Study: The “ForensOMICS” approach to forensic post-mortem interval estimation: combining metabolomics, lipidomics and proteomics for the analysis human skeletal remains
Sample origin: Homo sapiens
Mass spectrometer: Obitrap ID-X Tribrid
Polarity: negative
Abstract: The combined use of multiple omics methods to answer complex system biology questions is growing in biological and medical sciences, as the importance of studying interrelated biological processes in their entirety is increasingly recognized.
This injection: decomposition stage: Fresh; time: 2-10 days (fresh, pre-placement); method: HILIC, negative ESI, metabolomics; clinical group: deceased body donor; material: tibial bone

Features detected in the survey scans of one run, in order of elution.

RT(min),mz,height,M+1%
2.96,625.259,4.3e4,-
2.96,702.478,4.2e4,-
2.96,617.475,4.1e4,-
2.96,396.846,3.9e4,-
2.96,649.369,3.8e4,-
2.96,465.168,3.6e4,-
2.96,559.305,3.6e4,-
2.96,511.282,3.4e4,-
2.97,730.436,1.5e5,-
2.97,688.389,6.9e4,-
2.97,387.285,6.3e4,-
2.97,606.322,5.6e4,57
2.97,754.625,5.5e4,-
2.97,492.315,5.1e4,-
2.97,475.351,5.1e4,-
2.97,561.301,5.0e4,-
2.97,1114.013,4.9e4,-
2.97,607.442,4.8e4,-
2.97,513.363,4.8e4,-
2.97,650.366,4.7e4,-
2.97,396.257,4.6e4,-
2.97,442.280,3.7e4,-
2.97,586.324,3.4e4,-
2.97,534.282,3.4e4,-
2.97,711.577,3.3e4,-
2.97,774.484,3.2e4,-
2.97,413.266,3.1e4,-
2.98,403.262,8.0e4,38
2.98,411.321,7.9e4,-
2.98,633.340,7.8e4,-
2.98,441.277,7.2e4,-
2.98,753.622,5.4e4,-
2.98,387.201,5.2e4,-
2.98,701.474,5.2e4,-
2.98,732.438,4.5e4,-
2.98,601.375,3.4e4,-
2.98,643.375,3.0e4,-
2.99,369.172,1.3e5,23
2.99,522.389,6.0e4,-
2.99,473.336,3.9e4,-
2.99,729.496,3.3e4,-
2.99,687.430,3.2e4,-
3.00,369.157,1.4e5,19
3.00,391.260,1.3e5,22
3.00,416.282,8.2e4,36
3.00,366.086,3.9e4,-
3.00,367.085,3.2e4,-
3.01,369.083,5.7e4,-
3.01,467.335,5.2e4,-
3.01,620.352,3.1e4,-
3.02,605.334,3.6e4,-
3.03,401.923,3.3e4,-
3.04,721.415,3.4e4,-
3.04,468.341,3.0e4,-
3.05,451.352,7.3e4,28
3.05,409.305,5.9e4,38
3.05,582.375,3.1e4,45
3.08,600.287,1.1e5,30
3.08,668.274,8.9e4,23
3.08,495.366,6.2e4,-
3.08,804.248,3.8e4,-
3.08,697.408,3.3e4,-
3.08,796.587,3.3e4,-
3.08,584.262,3.2e4,-
3.08,929.574,3.0e4,54
3.09,490.328,5.6e4,-
3.09,736.261,5.3e4,26
3.09,510.389,3.5e4,26
3.11,622.367,3.4e4,-
3.12,401.289,1.2e5,31
3.12,977.594,7.6e4,62
3.12,719.562,6.4e4,54
3.12,449.338,4.6e4,34
3.12,435.346,3.3e4,-
3.12,504.378,3.1e4,-
3.13,967.565,5.9e4,79
3.13,994.585,5.4e4,76
3.13,627.536,4.6e4,46
3.14,655.418,8.7e4,49
3.14,395.187,7.2e4,31
3.14,1091.571,5.3e4,81
3.15,493.334,1.2e5,36
3.15,772.374,1.1e5,-
3.15,730.327,7.1e4,-
3.15,536.404,5.3e4,35
3.15,726.384,5.1e4,-
3.15,553.394,3.9e4,-
3.15,541.372,3.7e4,-
3.15,627.446,3.2e4,43
3.16,650.380,3.8e4,39
3.16,774.375,3.1e4,-
3.18,466.328,9.0e4,-
3.18,385.294,5.4e4,24
3.18,491.248,3.2e4,-
3.18,650.865,4.4e4,-
3.18,656.882,4.0e4,-
3.20,445.258,6.6e4,30
3.22,448.848,3.5e4,-
3.25,567.460,3.9e4,-
3.26,521.325,1.4e5,-
3.26,559.344,8.8e4,-
3.26,635.302,7.3e4,42
3.26,589.369,4.3e4,-
3.26,731.329,4.3e4,-
3.26,853.655,3.8e4,61
3.26,538.316,3.6e4,-
3.26,706.433,3.2e4,-
3.26,579.424,3.1e4,-
3.27,412.121,5.3e4,-
3.27,642.411,3.7e4,-
3.27,507.349,3.6e4,-
3.28,855.484,3.3e4,-
3.29,677.431,7.0e4,47
3.29,517.298,4.6e4,45
3.29,553.329,3.8e4,38
3.29,560.346,3.6e4,-
3.30,773.375,7.3e4,-
3.30,530.368,6.2e4,-
3.30,684.337,3.2e4,-
3.32,639.354,1.0e5,43
3.32,827.494,6.9e4,45
3.33,675.387,1.1e5,-
3.33,633.340,6.9e4,47
3.33,456.342,5.9e4,22
3.33,522.328,4.5e4,-
3.33,558.362,3.4e4,-
3.33,514.373,3.0e4,-
3.34,729.622,1.1e5,52
3.34,485.336,6.5e4,-
3.34,438.287,6.3e4,-
3.34,504.342,6.3e4,26
3.34,687.575,6.0e4,57
3.34,661.463,5.3e4,-
3.34,656.471,4.3e4,-
3.34,629.452,3.9e4,-
3.34,550.420,3.3e4,-
3.34,759.173,3.0e4,-
3.34,528.164,3.0e4,-
3.35,466.300,9.4e4,45
3.35,772.483,8.5e4,-
3.35,557.455,6.8e4,39
3.35,441.279,5.9e4,29
3.35,643.491,5.5e4,56
3.35,361.124,5.3e4,-
3.35,549.195,5.1e4,-
3.35,662.839,5.0e4,-
3.35,429.323,5.0e4,36
3.35,440.284,4.5e4,-
3.35,520.384,4.2e4,-
3.35,427.307,3.6e4,-
3.35,596.391,3.4e4,-
3.35,661.399,3.3e4,-
3.35,601.376,3.3e4,-
3.35,923.434,3.0e4,-
3.36,730.436,1.5e5,62
3.36,704.493,1.5e5,-
3.36,446.904,1.5e5,-
3.36,458.877,1.5e5,-
3.36,405.302,1.4e5,26
3.36,511.173,1.3e5,31
3.36,433.294,1.3e5,-
3.36,526.865,1.3e5,-
3.36,763.642,1.1e5,52
3.36,437.336,1.1e5,32
3.36,468.313,1.1e5,30
3.36,370.242,1.0e5,-
3.36,527.287,1.0e5,-
3.36,494.358,1.0e5,-
3.36,594.852,9.5e4,-
3.36,451.175,9.1e4,29
3.36,650.455,8.7e4,58
3.36,729.512,8.6e4,-
3.36,805.620,8.6e4,48
3.36,384.873,7.2e4,-
3.36,685.169,7.0e4,-
3.36,773.485,6.9e4,-
3.36,688.389,6.8e4,-
3.36,474.156,6.5e4,-
3.36,617.181,6.3e4,39
3.36,642.375,6.2e4,-
3.36,588.835,5.2e4,-
3.36,477.323,5.0e4,-
3.36,589.515,5.0e4,-
3.36,513.298,5.0e4,-
3.36,375.256,4.9e4,-
3.36,471.157,4.2e4,-
3.36,643.530,4.2e4,-
3.36,559.304,4.0e4,-
3.36,691.186,3.9e4,-
3.36,484.328,3.9e4,-
3.36,494.150,3.9e4,-
3.36,608.320,3.7e4,-
3.36,735.501,3.4e4,-
3.36,752.494,3.3e4,-
3.36,463.931,3.3e4,-
3.36,532.822,3.3e4,-
3.36,385.937,3.2e4,-
3.36,571.334,3.0e4,-
3.36,454.327,3.0e4,-
3.36,359.260,3.0e4,-
3.37,419.351,8.4e4,28
3.37,477.156,8.1e4,27
3.37,677.473,7.1e4,43
3.37,617.475,6.7e4,44
3.37,475.155,6.6e4,-
3.37,711.502,6.4e4,-
3.37,615.460,6.3e4,50
3.37,987.615,5.9e4,74
3.37,495.366,5.8e4,-
3.37,377.299,5.7e4,-
3.37,740.601,5.2e4,-
3.37,666.450,4.8e4,-
3.37,684.423,4.7e4,-
3.37,487.377,4.6e4,-
3.37,727.496,4.1e4,-
3.37,741.605,4.1e4,-
3.37,660.521,3.9e4,-
3.37,698.459,3.5e4,63
3.37,807.426,3.5e4,-
3.37,486.279,3.2e4,-
3.37,486.340,3.2e4,-
3.37,475.325,3.2e4,-
3.37,519.389,3.1e4,-
3.37,827.160,3.1e4,-
3.38,447.346,1.1e5,33
3.38,763.573,7.6e4,55
3.38,600.373,6.8e4,-
3.38,464.834,4.3e4,-
3.38,534.282,4.1e4,-
3.38,1033.621,3.3e4,81
3.38,377.294,3.0e4,-
3.39,439.282,1.3e5,-
3.39,411.268,9.3e4,-
3.39,570.337,8.4e4,-
3.39,520.848,7.3e4,-
3.39,476.157,6.9e4,-
3.39,753.156,5.8e4,-
3.39,469.127,5.1e4,-
3.39,434.297,5.0e4,-
3.39,409.289,4.7e4,-
3.39,377.242,4.7e4,-
3.39,457.388,4.6e4,-
3.39,463.326,4.3e4,-
3.39,612.298,4.1e4,-
3.39,396.846,4.1e4,-
3.39,625.259,3.9e4,63
3.39,528.289,3.8e4,-
3.39,531.343,3.8e4,-
3.39,468.894,3.7e4,-
3.39,782.575,3.7e4,-
3.39,477.341,3.5e4,-
3.39,753.460,3.5e4,60
3.39,371.235,3.4e4,-
3.39,689.391,3.3e4,58
3.39,709.487,3.3e4,-
3.39,730.572,3.1e4,-
3.39,619.490,3.1e4,-
3.39,600.809,3.0e4,-
3.40,397.087,9.6e4,19
3.40,705.490,9.1e4,-
3.40,683.420,7.6e4,-
3.40,606.321,6.3e4,-
3.40,541.372,6.0e4,-
3.40,686.427,4.9e4,-
3.40,732.437,4.5e4,38
3.40,781.505,3.6e4,-
3.40,498.304,3.5e4,-
3.40,643.197,3.1e4,-
3.41,380.270,1.3e5,-
3.41,755.638,1.1e5,61
3.41,619.564,1.0e5,43
3.41,431.191,8.6e4,31
3.41,494.329,7.2e4,29
3.41,561.301,5.6e4,50
3.41,789.658,5.1e4,65
3.41,572.341,4.7e4,-
3.41,355.284,4.5e4,-
3.41,534.354,3.8e4,44
3.41,640.298,3.6e4,-
3.41,712.504,3.2e4,-
3.41,407.208,3.1e4,-
3.41,669.546,3.0e4,-
3.41,510.348,3.0e4,-
3.42,499.354,1.3e5,32
3.42,483.326,1.2e5,-
3.42,422.111,7.0e4,-
3.42,536.197,6.1e4,-
3.42,505.354,4.2e4,-
3.42,583.213,4.2e4,-
3.42,415.232,4.1e4,-
3.42,644.380,3.9e4,-
3.42,713.591,3.7e4,-
3.43,427.352,5.4e4,-
3.43,586.324,3.5e4,-
3.44,648.368,9.8e4,59
3.44,389.300,7.1e4,-
3.44,517.388,5.1e4,33
3.44,706.491,4.7e4,-
3.44,728.494,4.1e4,-
3.44,607.324,3.0e4,-
3.45,676.390,4.9e4,-
3.46,827.494,1.2e5,46
3.46,639.354,7.7e4,52
3.46,471.309,5.5e4,-
3.46,477.368,3.4e4,-
3.50,773.375,6.2e4,-
3.50,731.329,4.6e4,52
3.50,372.289,3.9e4,-
3.50,387.095,3.4e4,40
3.51,746.165,6.2e4,50
3.52,453.368,1.2e5,31
3.52,524.370,1.1e5,-
3.52,567.344,7.5e4,28
3.52,719.146,5.7e4,64
3.53,730.327,7.5e4,-
3.53,443.339,3.2e4,-
3.54,470.358,5.2e4,36
3.55,565.329,3.4e4,-
3.56,451.352,7.6e4,31
3.56,541.372,4.1e4,-
3.56,655.352,3.3e4,-
3.57,466.243,5.4e4,32
3.57,763.461,5.1e4,71
3.58,471.258,3.5e4,31
3.59,495.219,1.2e5,31
3.60,444.222,6.9e4,-
3.61,596.487,3.7e4,-
3.61,468.342,3.2e4,-
3.62,437.361,5.0e4,-
3.63,913.579,1.3e5,63
3.63,792.795,3.4e4,-
3.67,915.593,1.2e5,74
3.68,978.590,1.4e5,66
3.68,1075.576,4.4e4,72
3.69,1029.586,3.2e4,-
3.74,577.445,1.2e5,48
3.75,469.911,3.3e4,-
3.76,608.427,3.6e4,47
3.79,559.470,5.5e4,49
3.81,506.333,7.1e4,-
3.81,451.341,6.3e4,28
3.81,693.491,3.9e4,-
3.84,459.324,8.6e4,34
3.84,619.306,3.4e4,35
3.84,516.836,3.0e4,-
3.85,423.325,3.3e4,-
3.88,724.809,3.5e4,-
3.89,656.823,4.9e4,-
3.90,452.268,1.3e5,24
3.90,730.826,3.2e4,-
3.91,442.239,9.3e4,31
3.93,473.253,3.6e4,-
3.94,472.259,4.5e4,-
3.94,735.478,3.5e4,55
4.00,617.476,6.7e4,-
4.01,383.351,3.9e4,-
4.03,423.309,1.4e5,29
4.03,401.923,3.4e4,-
4.05,1167.694,6.1e4,76
4.06,495.301,1.2e5,34
4.07,522.320,7.5e4,34
4.08,479.383,3.9e4,40
4.11,794.506,7.6e4,36
4.11,553.329,3.6e4,35
4.14,575.465,4.3e4,42
4.19,506.333,7.8e4,22
4.20,691.500,6.5e4,40
4.21,411.219,5.5e4,31
4.22,794.165,4.8e4,-
4.23,820.183,1.2e5,69
4.23,795.163,6.2e4,48
4.23,793.164,5.7e4,-
4.23,495.366,6.0e4,29
4.24,778.511,3.2e4,46
4.25,772.374,1.1e5,-
4.27,619.307,7.9e4,50
4.30,717.516,9.1e4,58
4.37,667.476,6.0e4,50
4.39,477.357,3.1e4,-
4.40,507.367,1.4e5,35
4.43,380.861,3.2e4,-
4.44,383.144,3.1e4,-
4.50,651.481,4.7e4,53
4.51,656.882,5.1e4,-
4.52,695.507,9.4e4,-
4.54,693.492,1.3e5,48
4.54,642.376,3.7e4,-
4.54,755.565,3.2e4,-
4.55,696.510,4.3e4,-
4.55,369.083,3.4e4,-
4.56,1153.716,9.1e4,64
4.59,593.403,1.4e5,32
4.59,773.485,3.0e4,-
4.62,448.848,3.0e4,-
4.63,523.324,8.2e4,20
4.63,459.324,4.2e4,39
4.63,1135.703,4.0e4,75
4.64,573.317,8.1e4,39
4.64,771.515,5.1e4,-
4.64,544.340,4.0e4,35
